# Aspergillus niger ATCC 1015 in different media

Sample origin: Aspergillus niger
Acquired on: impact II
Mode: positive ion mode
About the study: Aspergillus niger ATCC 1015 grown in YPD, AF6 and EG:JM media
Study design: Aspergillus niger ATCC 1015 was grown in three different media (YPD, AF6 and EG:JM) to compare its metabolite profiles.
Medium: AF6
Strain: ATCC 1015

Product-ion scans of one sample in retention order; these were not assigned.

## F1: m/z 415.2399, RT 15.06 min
149.0185,100 / 340.2375,92 / 184.0142,90 / 202.8681,81 / 255.8289,66 / 159.9647,66 / 254.9132,64 / 263.8936,60 / 295.1907,59 / 296.8962,57 / 299.2157,57 / 211.0197,52 / 220.0337,50 / 296.7749,49 / 222.8490,48 / 238.8985,48 / 239.8350,48 / 253.9922,48 / 277.8352,46 / 196.0855,45 / 261.0167,45 / 212.0441,44

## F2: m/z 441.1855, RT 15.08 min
212.0449,100 / 141.9529,95 / 198.0298,72 / 169.9975,71 / 184.0130,49 / 226.0601,44 / 155.9816,41 / 188.0082,40 / 185.8862,39 / 310.1570,38 / 240.0766,27 / 182.0700,26 / 254.0910,26 / 220.8595,23 / 254.9148,23 / 367.8041,23 / 210.1034,23 / 166.0025,22 / 229.0143,22 / 327.2463,22 / 268.1084,21 / 308.1405,21

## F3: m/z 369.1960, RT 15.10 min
227.1236,100 / 215.9746,54 / 253.9968,51 / 293.8973,44 / 285.8694,38 / 252.8683,23 / 240.0764,23 / 213.8848,22 / 226.0616,21 / 325.0341,19 / 212.0464,19 / 165.0854,19 / 254.0950,19 / 240.8525,18 / 310.1591,18 / 223.9163,17 / 169.9965,16 / 249.9023,16 / 280.0056,15 / 302.8549,15 / 234.9883,15 / 113.9576,15

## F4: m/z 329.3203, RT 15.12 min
246.8588,100 / 285.2756,82 / 254.8653,24 / 264.8698,23 / 183.0976,20 / 244.7942,18 / 213.8851,17 / 326.2938,17 / 285.8234,17 / 272.8770,15 / 202.8671,14 / 248.8300,13 / 286.2800,13 / 149.0339,12 / 295.8919,12 / 313.2721,12 / 197.8981,12 / 262.8035,12 / 303.2871,12 / 248.8591,12 / 282.2740,12 / 291.8582,12

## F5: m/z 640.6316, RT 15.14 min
640.6340,100 / 605.4285,42 / 311.3125,21 / 508.3226,18 / 606.4304,16 / 329.3210,15 / 507.3182,14 / 387.3114,7 / 607.4283,7 / 371.3166,7 / 133.0429,6 / 330.3247,6 / 211.1398,6 / 509.3166,6 / 405.3188,6 / 608.4302,5 / 623.4427,5 / 570.1821,5 / 319.9277,4 / 592.1053,4 / 504.1360,4 / 331.2982,4

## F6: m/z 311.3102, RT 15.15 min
279.2292,100 / 272.8776,76 / 254.8654,63 / 256.2621,56 / 195.9541,44 / 265.8559,42 / 222.0160,40 / 248.8309,33 / 277.8873,32 / 219.0159,31 / 284.8734,30 / 204.9901,29 / 207.0057,28 / 283.8686,27 / 293.8628,27 / 205.0231,26 / 247.1654,26 / 189.9584,25 / 275.1973,25 / 295.2247,25 / 254.9630,24 / 276.9077,24

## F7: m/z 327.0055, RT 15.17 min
172.8571,100 / 190.8676,73 / 149.0337,62 / 279.0913,60 / 200.8641,51 / 201.0415,48 / 149.0179,45 / 208.9381,37 / 246.8574,37 / 209.8263,36 / 175.9964,35 / 162.8282,34 / 221.0179,34 / 139.8577,31 / 202.8668,31 / 167.9123,30 / 220.8627,30 / 280.0964,29 / 190.9316,26 / 212.1021,25 / 209.8777,25 / 235.8331,25

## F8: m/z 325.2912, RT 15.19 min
279.0903,100 / 172.8564,76 / 167.9109,67 / 180.8384,59 / 208.9408,58 / 149.0319,56 / 177.9096,49 / 190.8685,49 / 190.9311,46 / 190.8344,41 / 214.8013,40 / 153.1209,37 / 170.8619,36 / 201.0403,36 / 246.9452,36 / 173.8584,34 / 172.9306,34 / 161.9120,32 / 284.2928,32 / 187.8676,31 / 207.8231,31 / 173.9774,29

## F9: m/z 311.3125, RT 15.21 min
256.2612,100 / 195.9530,45 / 272.8765,41 / 277.2143,31 / 224.8297,31 / 185.8910,25 / 232.7671,24 / 233.8763,24 / 254.8673,24 / 279.2270,20 / 258.8594,19 / 213.9657,18 / 179.1376,18 / 208.9415,18 / 195.9073,17 / 308.2995,17 / 193.1120,16 / 238.9926,16 / 231.0046,16 / 137.1093,15 / 219.9205,15 / 260.8604,15

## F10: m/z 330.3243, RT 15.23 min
246.8585,100 / 244.7943,61 / 270.2767,54 / 264.8689,49 / 254.8655,47 / 200.8665,44 / 172.8571,43 / 201.9529,41 / 149.0325,41 / 255.2253,36 / 221.0211,34 / 227.8699,33 / 169.8944,28 / 257.2451,25 / 210.9278,25 / 247.8633,25 / 251.8356,24 / 263.8130,24 / 270.8381,24 / 217.8570,24 / 282.2760,24 / 273.8417,24

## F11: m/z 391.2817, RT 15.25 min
149.0177,100 / 311.1645,24 / 190.8668,19 / 231.8968,14 / 307.1338,13 / 235.8690,12 / 280.8997,11 / 277.0115,11 / 205.9047,10 / 256.8999,10 / 221.8961,9 / 241.8878,9 / 246.9326,9 / 189.8655,9 / 218.8635,9 / 129.0490,9 / 154.9968,8 / 186.9270,8 / 186.0047,8 / 200.8654,8 / 161.9140,8 / 159.9775,8

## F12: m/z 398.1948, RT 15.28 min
310.1563,100 / 313.1666,78 / 141.9533,48 / 254.0940,42 / 356.0622,40 / 336.1911,36 / 309.8362,32 / 335.1888,32 / 200.9798,32 / 338.1905,32 / 266.1677,31 / 302.8510,31 / 213.8873,29 / 267.1671,28 / 268.1076,27 / 374.1699,27 / 294.8383,27 / 275.8848,27 / 284.8373,26 / 212.0437,26 / 255.0966,26 / 253.9952,26

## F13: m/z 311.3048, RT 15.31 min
256.2596,100 / 164.8677,72 / 165.8716,53 / 167.9409,48 / 185.8904,40 / 202.9480,34 / 200.8652,33 / 144.9194,32 / 243.0238,31 / 263.9046,30 / 195.9533,29 / 190.9382,29 / 155.9827,28 / 196.9115,28 / 139.9801,28 / 164.9423,28 / 166.1173,28 / 168.9206,28 / 242.8628,27 / 169.0979,26 / 187.8945,26 / 227.8617,26

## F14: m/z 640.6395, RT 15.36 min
640.6334,100 / 507.3174,25 / 605.4306,20 / 606.4324,17 / 311.3092,15 / 329.3206,15 / 623.4374,9 / 508.3209,8 / 330.3244,6 / 387.3099,5 / 346.8411,5 / 608.4277,4 / 607.4291,4 / 312.3137,4 / 385.3323,3 / 398.1315,3 / 548.7420,3 / 194.1140,3 / 331.3187,3 / 528.8473,3 / 586.7415,3 / 619.4451,3

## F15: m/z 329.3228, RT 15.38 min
172.8568,100 / 190.8681,75 / 190.9298,41 / 208.9417,35 / 185.8907,33 / 268.9074,32 / 130.9612,31 / 181.0139,31 / 180.8672,31 / 190.0107,30 / 271.0100,27 / 173.8595,27 / 189.8617,27 / 149.0312,26 / 212.9254,26 / 173.9584,26 / 242.8434,26 / 202.8670,26 / 212.8218,25 / 183.9405,25 / 155.9769,25 / 161.9162,24

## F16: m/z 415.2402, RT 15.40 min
358.2518,100 / 271.1500,63 / 340.2415,54 / 336.1745,48 / 329.1684,42 / 195.9532,40 / 299.1140,39 / 250.8600,38 / 328.1659,36 / 210.1006,35 / 213.8853,35 / 325.2320,35 / 212.0448,34 / 302.9308,34 / 310.9216,34 / 344.8291,34 / 285.9331,32 / 322.9810,32 / 293.8623,31 / 241.8827,30 / 274.0466,30 / 226.8758,29

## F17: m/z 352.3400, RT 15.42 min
227.1951,100 / 172.8567,96 / 190.8699,70 / 127.0886,66 / 336.1957,61 / 111.1112,52 / 220.8700,47 / 170.8622,46 / 210.8935,46 / 195.9780,44 / 157.1366,42 / 171.9469,42 / 159.9664,41 / 173.8660,39 / 207.9216,38 / 221.9468,35 / 230.9547,35 / 244.9390,35 / 272.9103,35 / 287.8465,35 / 184.9408,34 / 236.9491,34

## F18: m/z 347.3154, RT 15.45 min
311.3109,100 / 329.3217,98 / 309.2945,12 / 227.2156,11 / 252.8686,11 / 275.8876,10 / 227.1977,8 / 234.8591,8 / 241.2316,8 / 262.8661,7 / 185.1676,7 / 171.1520,7 / 313.2707,7 / 203.1766,7 / 325.2910,7 / 326.2938,6 / 127.0877,5 / 239.2322,5 / 287.2741,5 / 218.8625,5 / 283.2772,4 / 208.8811,4

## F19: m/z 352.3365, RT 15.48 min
228.9281,100 / 201.8626,84 / 189.8658,81 / 213.1991,80 / 172.9864,79 / 172.8581,74 / 127.0892,72 / 173.8576,69 / 113.0725,67 / 254.8637,65 / 257.8737,65 / 242.9619,64 / 129.1035,63 / 336.1956,61 / 224.0653,61 / 232.8605,60 / 227.1974,58 / 183.8016,57 / 197.0452,54 / 171.0567,51 / 184.9793,51 / 165.0325,50

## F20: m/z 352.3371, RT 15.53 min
227.1971,100 / 127.0876,58 / 185.8879,51 / 172.8588,44 / 203.9014,44 / 201.8611,43 / 190.8676,37 / 267.8066,33 / 287.2698,33 / 261.8304,33 / 211.0466,33 / 182.9548,31 / 267.0762,31 / 228.2005,30 / 150.0181,30 / 170.9065,30 / 249.2570,30 / 151.9879,29 / 229.1166,29 / 251.0880,28 / 225.9061,28 / 190.1654,27

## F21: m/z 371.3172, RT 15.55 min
227.1231,100 / 212.0463,40 / 257.9477,32 / 215.9745,21 / 240.0768,20 / 341.3008,18 / 165.0849,17 / 228.1271,17 / 254.0934,16 / 216.0407,16 / 327.2003,15 / 129.0481,15 / 326.8219,14 / 268.1083,13 / 275.8851,13 / 364.1926,13 / 256.8659,13 / 277.9613,12 / 291.8110,12 / 338.8298,12 / 241.8822,12 / 263.9213,11

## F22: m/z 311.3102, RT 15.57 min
256.2598,100 / 184.8581,56 / 208.9382,53 / 200.8523,42 / 168.8630,39 / 236.8300,35 / 161.9922,35 / 132.9997,33 / 139.9864,33 / 156.9533,33 / 225.8036,32 / 130.9205,30 / 164.8883,30 / 218.9470,29 / 239.1263,29 / 211.8664,29 / 292.8120,28 / 191.0488,27 / 244.9914,27 / 250.8969,26 / 181.0159,25 / 185.8897,25

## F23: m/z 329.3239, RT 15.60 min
172.8564,100 / 270.2759,90 / 164.8250,74 / 249.8400,63 / 200.8652,55 / 190.8684,52 / 254.8627,51 / 198.8478,46 / 208.9082,45 / 212.9339,45 / 141.9643,42 / 144.9650,41 / 209.8247,41 / 237.1198,41 / 157.9743,41 / 240.9095,41 / 241.9595,41 / 180.9169,40 / 286.1188,39 / 201.8830,38 / 249.8620,38 / 135.9384,37

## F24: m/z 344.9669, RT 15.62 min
325.2889,100 / 282.2753,88 / 284.2949,71 / 218.8632,63 / 172.8560,53 / 275.8864,49 / 236.8734,43 / 252.8681,40 / 227.0016,39 / 226.9332,37 / 234.8600,36 / 174.9879,33 / 280.9240,33 / 239.2344,32 / 224.9808,31 / 313.2696,30 / 239.1464,29 / 273.8913,28 / 261.8544,28 / 248.2433,27 / 214.8931,27 / 159.9573,25

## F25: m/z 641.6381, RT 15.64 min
639.6312,100 / 329.3221,42 / 311.3107,39 / 605.4296,24 / 641.6343,20 / 507.3198,14 / 133.0444,11 / 330.3235,11 / 312.3158,11 / 606.4291,10 / 149.0405,8 / 371.3174,7 / 405.3206,6 / 608.4299,6 / 387.3107,6 / 310.2949,6 / 372.3181,5 / 508.3239,3 / 558.7183,3 / 331.3022,3 / 607.4379,3 / 388.3108,3

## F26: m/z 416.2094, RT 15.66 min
230.9449,100 / 253.9943,94 / 211.1407,90 / 149.0194,86 / 263.8950,84 / 281.2050,70 / 289.1286,69 / 266.8549,65 / 220.8562,60 / 253.1124,58 / 191.8328,55 / 228.9384,53 / 299.2119,53 / 331.2139,53 / 182.0675,53 / 217.8636,53 / 261.9171,53 / 245.9882,51 / 257.1186,51 / 262.8194,50 / 181.0750,49 / 276.8159,49

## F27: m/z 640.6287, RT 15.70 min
640.6350,100 / 605.4272,26 / 311.3116,19 / 507.3204,18 / 329.3215,10 / 606.4322,10 / 387.3089,7 / 149.0394,7 / 508.3181,5 / 371.3178,4 / 509.3201,4 / 389.3103,4 / 330.3253,4 / 623.4406,3 / 542.7375,3 / 510.8290,3 / 511.3156,3 / 486.1249,3 / 572.0930,3 / 256.2587,3 / 478.7787,2 / 372.3188,2

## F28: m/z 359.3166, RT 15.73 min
325.2927,100 / 293.0441,61 / 152.0522,59 / 257.9546,56 / 283.8698,48 / 227.0550,46 / 241.8922,39 / 273.8519,38 / 266.0209,36 / 279.0300,32 / 231.8984,32 / 250.0827,32 / 299.2334,32 / 234.8634,30 / 317.8825,29 / 242.7959,28 / 190.8354,28 / 243.8759,27 / 320.8719,27 / 213.8827,27 / 265.8586,27 / 276.9092,27

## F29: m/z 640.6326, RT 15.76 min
640.6343,100 / 605.4288,27 / 329.3210,19 / 507.3185,18 / 311.3113,11 / 508.3246,9 / 331.3195,7 / 606.4339,6 / 330.3222,5 / 405.3182,5 / 313.2936,5 / 211.1434,4 / 608.4307,4 / 509.3145,4 / 133.0458,4 / 387.3109,3 / 527.3243,3 / 607.4285,3 / 404.8538,3 / 149.0401,3 / 310.1548,3 / 527.8619,2

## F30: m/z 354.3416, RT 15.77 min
311.3110,100 / 329.3217,98 / 352.3388,44 / 312.3136,31 / 330.3247,27 / 309.2951,8 / 127.0881,8 / 157.1357,7 / 199.1828,6 / 331.3228,5 / 171.1516,5 / 227.2170,4 / 185.1673,4 / 259.2425,4 / 273.2588,4 / 313.3148,4 / 213.2000,4 / 241.2322,3 / 283.2794,3 / 143.1201,3 / 255.2483,3 / 231.2094,3
